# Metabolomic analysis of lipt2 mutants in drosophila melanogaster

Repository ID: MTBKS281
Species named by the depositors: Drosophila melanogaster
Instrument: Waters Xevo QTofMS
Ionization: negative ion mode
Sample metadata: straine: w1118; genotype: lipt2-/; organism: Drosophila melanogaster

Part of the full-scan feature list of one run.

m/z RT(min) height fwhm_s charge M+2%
100.933 14.01 2.7e1 43 - -
132.945 14.01 2.3e1 12 - -
374.272 14.01 2.1e1 6 - -
98.941 14.01 4.1e0 8 - -
157.996 14.02 2.1e1 13 - -
147.032 14.02 2.0e0 5 - -
109.069 14.03 1.0e1 4 - -
96.965 14.05 8.1e0 15 - -
104.953 14.05 7.1e0 8 - -
204.091 14.06 7.1e0 13 - -
958.171 14.06 2.0e0 8 - -
118.932 14.07 2.0e1 17 - -
157.992 14.07 1.9e1 8 - -
99.042 14.07 8.1e0 6 - -
233.048 14.07 3.0e0 10 - -
383.290 14.08 2.4e1 4 - -
74.941 14.08 1.7e1 14 - -
120.925 14.08 9.1e0 4 - -
226.118 14.08 8.6e0 5 - -
201.106 14.10 1.4e1 12 - -
135.039 14.10 6.1e0 5 - -
129.020 14.12 1.2e1 13 - -
312.175 14.12 1.1e1 4 - -
348.155 14.12 1.1e1 3 - -
92.933 14.12 1.0e1 8 - -
128.006 14.12 6.1e0 6 - -
87.011 14.13 1.5e1 6 - -
228.158 14.13 1.1e1 4 - -
125.036 14.14 6.1e0 5 - -
131.942 14.14 6.1e0 6 - -
60.016 14.14 6.1e0 7 - -
98.949 14.14 4.1e0 4 - -
116.971 14.15 1.5e1 8 - -
197.809 14.15 6.1e0 6 - -
101.934 14.15 4.3e0 7 - -
233.048 14.15 3.0e0 10 - -
280.133 14.16 1.3e1 6 - -
226.141 14.16 1.0e1 5 - -
383.294 14.17 1.7e1 5 - -
118.934 14.17 1.6e1 11 - -
135.042 14.17 7.1e0 8 - -
153.052 14.17 6.1e0 11 - -
85.028 14.17 6.0e0 6 - -
92.928 14.19 1.6e1 3 - -
165.023 14.19 8.1e0 9 - -
259.158 14.19 7.0e0 4 - -
209.167 14.20 2.4e1 4 - -
108.906 14.20 1.5e1 4 - -
115.004 14.20 7.1e0 6 - -
219.043 14.21 2.0e1 8 - -
322.168 14.21 1.3e1 8 - -
219.987 14.21 6.1e0 6 - -
133.013 14.22 1.0e1 6 - -
131.946 14.23 4.1e0 4 - -
108.902 14.26 1.5e1 6 - -
110.895 14.26 1.4e1 6 - -
373.264 14.26 1.1e1 4 - -
115.036 14.26 5.0e0 13 - -
171.108 14.26 4.3e0 7 - -
157.087 14.27 1.4e1 11 - -
169.053 14.27 1.2e1 16 - -
102.953 14.27 1.1e1 13 - -
91.005 14.27 7.1e0 5 - -
166.045 14.27 6.1e0 5 - -
118.930 14.28 1.4e1 7 - -
74.030 14.28 1.0e1 5 - -
125.045 14.28 3.0e0 4 - -
168.989 14.29 1.6e1 11 - -
218.981 14.29 1.3e1 10 - -
212.072 14.30 2.5e1 3 - -
353.016 14.30 1.6e1 7 - -
237.077 14.30 8.9e0 4 - -
211.132 14.31 1.3e1 6 - -
60.015 14.31 8.1e0 8 - -
218.056 14.33 6.1e0 6 - -
144.971 14.34 1.1e1 4 - -
300.186 14.34 6.3e0 7 - -
429.204 14.34 4.5e0 5 - -
163.073 14.35 7.9e0 5 - -
135.049 14.35 5.1e0 6 - -
557.266 14.35 3.0e0 10 - -
231.155 14.36 2.1e1 6 - -
285.170 14.36 1.7e1 5 - -
87.045 14.36 1.3e1 11 - -
142.022 14.36 1.0e1 10 - -
94.925 14.36 7.1e0 11 - -
105.020 14.37 5.1e0 9 - -
225.170 14.38 1.9e1 3 - -
266.173 14.38 1.7e1 7 - -
388.240 14.38 1.7e1 3 - -
387.242 14.41 2.1e1 5 - -
239.121 14.41 8.6e0 6 - -
388.815 14.41 8.1e0 3 - -
99.047 14.41 7.1e0 6 - -
101.933 14.41 6.1e0 9 - -
129.020 14.42 1.2e1 8 - -
116.969 14.42 9.6e0 8 - -
433.317 14.42 4.1e0 4 - -
195.811 14.42 3.0e0 7 - -
219.041 14.43 2.6e1 4 - -
